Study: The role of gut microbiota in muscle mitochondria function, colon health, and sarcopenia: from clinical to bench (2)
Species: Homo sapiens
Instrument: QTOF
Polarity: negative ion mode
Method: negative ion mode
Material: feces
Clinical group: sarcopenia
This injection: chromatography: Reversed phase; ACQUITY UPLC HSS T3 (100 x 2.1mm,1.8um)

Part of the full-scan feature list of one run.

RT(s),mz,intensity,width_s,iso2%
89,181.839,3.6e2,15,-
89,121.923,3.3e2,13,-
90,223.848,9.3e2,32,-
90,495.168,7.7e2,6,-
90,468.151,5.9e2,6,-
90,214.880,3.1e2,10,-
91,266.089,6.0e2,4,-
91,245.867,3.7e2,10,-
91,139.873,2.7e2,3,-
92,277.904,5.9e2,6,-
93,200.863,1.2e3,5,-
93,271.939,7.5e2,4,-
93,255.858,6.9e2,5,-
93,219.881,5.5e2,5,-
93,182.897,4.8e2,5,-
93,254.858,3.4e2,2,-
93,159.066,1.1e3,5,-
93,208.062,1.1e3,7,-
93,275.907,9.7e2,5,-
93,263.976,8.5e2,5,-
93,202.861,7.4e2,6,-
93,195.933,5.2e2,29,-
93,331.960,5.1e2,4,-
93,295.983,4.3e2,2,-
93,299.952,3.1e2,3,-
94,241.928,5.4e2,5,-
94,309.912,3.9e2,3,-
94,356.004,3.5e2,2,-
94,283.069,5.6e2,6,-
95,182.045,5.3e2,9,-
95,186.856,5.9e2,39,-
95,242.906,3.6e2,4,-
95,151.026,3.2e2,4,-
96,217.119,8.4e2,8,-
96,188.093,5.0e2,15,-
97,149.918,3.1e2,12,-
97,210.900,5.7e2,60,-
98,139.873,3.6e2,4,-
98,146.939,3.2e2,7,-
99,227.931,3.4e2,8,-
99,269.913,8.0e2,15,-
99,335.064,5.8e2,5,-
99,181.938,2.7e2,4,-
100,186.883,4.1e2,23,-
100,119.947,3.5e2,16,-
100,180.831,2.9e2,5,-
100,167.909,4.8e2,59,-
100,185.875,3.8e2,24,-
100,181.838,3.4e2,12,-
101,244.130,6.4e2,6,-
101,245.895,5.3e2,68,-
102,176.837,1.0e3,149,-
102,231.087,6.1e2,6,-
102,387.140,6.2e2,8,-
102,302.065,5.5e2,3,-
102,258.145,5.1e2,13,-
102,193.816,4.1e2,15,-
102,390.953,3.8e2,2,-
103,134.047,7.4e2,3,-
103,217.108,6.6e2,3,-
103,201.124,9.9e2,7,-
103,113.025,7.8e2,5,-
103,257.897,6.0e2,5,-
103,266.949,3.9e2,4,-
103,281.913,3.5e2,2,-
103,216.012,3.4e2,3,-
104,291.876,7.4e2,5,-
104,69.035,5.3e2,3,-
104,231.978,4.4e2,3,-
104,295.870,3.6e2,2,-
104,255.899,9.4e2,4,-
104,293.873,7.0e2,5,-
104,250.983,5.3e2,5,-
104,153.017,3.6e2,2,-
105,359.193,7.6e2,5,-
105,222.830,8.2e2,111,-
106,611.135,5.6e2,5,-
106,161.082,3.1e2,2,-
106,247.839,2.7e2,4,-
106,393.893,3.9e2,30,-
106,201.835,3.0e2,8,-
107,291.988,6.3e2,64,-
107,124.891,3.9e2,34,-
107,147.946,2.8e2,4,-
108,243.897,8.0e2,105,-
108,146.939,3.8e2,12,-
108,953.332,9.4e2,4,-
108,254.975,6.4e2,4,-
108,279.019,4.9e2,4,-
108,225.077,3.9e2,3,-
108,374.969,2.8e2,4,-
109,284.021,1.2e3,4,-
109,222.030,8.1e2,4,-
109,103.055,8.1e2,3,-
109,246.075,6.1e2,4,-
109,480.029,5.2e2,3,-
109,322.060,4.9e2,4,-
109,300.990,4.5e2,3,-
109,259.816,4.4e2,25,-
109,326.910,4.3e2,3,-
109,316.964,4.1e2,3,-
109,337.025,4.1e2,2,-
109,288.936,4.0e2,2,-
109,315.957,3.5e2,2,-
109,149.918,3.4e2,9,-
109,249.049,7.2e2,4,-
109,351.132,5.1e2,2,-
109,143.071,4.9e2,2,-
109,324.912,4.9e2,2,-
109,328.009,4.2e2,3,-
109,298.016,3.5e2,4,-
110,123.902,4.5e2,6,-
110,121.923,4.2e2,26,-
110,325.035,3.7e2,4,-
111,572.114,3.1e2,2,-
111,254.949,2.4e2,4,-
111,97.960,3.9e2,3,-
111,185.875,3.8e2,11,-
112,168.887,8.9e2,99,-
112,184.885,5.7e2,51,-
112,384.934,4.1e2,106,-
112,365.946,7.5e2,4,-
112,403.920,4.5e2,2,-
113,277.060,8.1e2,3,-
113,367.943,4.3e2,2,-
113,318.166,4.2e2,3,-
113,401.925,3.6e2,2,-
113,208.930,2.8e2,3,-
113,301.104,4.1e2,2,-
113,227.930,2.9e2,6,-
113,130.088,2.8e2,3,-
115,201.124,5.2e2,3,-
115,245.866,3.2e2,5,-
115,203.886,6.7e2,92,-
115,279.135,4.4e2,4,-
116,595.140,6.7e2,2,-
116,240.051,6.1e2,6,-
116,288.156,6.5e2,4,-
116,119.947,3.5e2,4,-
117,396.126,5.1e2,3,-
117,358.977,3.3e2,3,-
117,145.862,5.0e2,113,-
117,139.873,3.1e2,7,-
118,201.889,1.1e3,92,-
118,214.880,3.1e2,4,-
119,115.040,5.2e2,25,-
119,90.986,3.2e2,3,-
119,254.949,2.7e2,3,-
119,201.835,3.7e2,9,-
119,157.863,3.5e2,17,-
120,245.114,5.8e2,4,-
121,188.035,3.4e2,5,-
121,277.119,4.7e2,3,-
121,167.882,3.6e2,19,-
121,250.983,3.3e2,4,-
121,161.082,3.3e2,2,-
122,144.045,6.7e2,6,-
122,244.130,5.3e2,3,-
122,113.025,5.2e2,4,-
122,257.897,4.1e2,3,-
122,158.082,5.9e2,3,-
122,255.899,5.7e2,4,-
122,291.876,4.8e2,3,-
122,1036.992,2.8e2,4,-
122,159.066,2.7e2,2,-
122,955.968,2.6e2,4,-
123,306.991,8.7e2,3,-
123,261.098,5.8e2,6,-
123,330.166,5.8e2,3,-
123,246.135,3.7e2,3,-
123,254.080,3.4e2,2,-
123,146.083,1.0e3,3,-
123,342.968,7.1e2,3,-
123,88.041,6.4e2,3,-
123,378.942,5.8e2,2,-
123,281.099,5.3e2,2,-
123,271.014,3.9e2,3,-
123,316.071,3.8e2,2,-
123,180.831,2.8e2,5,-
124,338.052,4.0e2,2,-
124,380.941,3.9e2,3,-
124,139.873,3.2e2,7,-
124,227.930,3.2e2,6,-
125,97.961,3.0e2,8,-
126,185.875,4.3e2,59,-
127,281.247,3.1e2,7,-
127,514.893,2.9e2,4,-
127,124.891,4.0e2,44,-
127,245.113,4.0e2,3,-
128,177.845,9.3e2,142,-
128,186.883,4.9e2,41,-
128,554.139,2.8e2,3,-
128,160.811,3.8e2,5,-
128,94.031,3.2e2,2,-
129,254.949,3.2e2,9,-
129,217.861,2.9e2,2,-
129,184.884,5.6e2,57,-
129,117.056,4.8e2,5,-
129,121.923,3.3e2,13,-
129,955.969,2.9e2,8,-
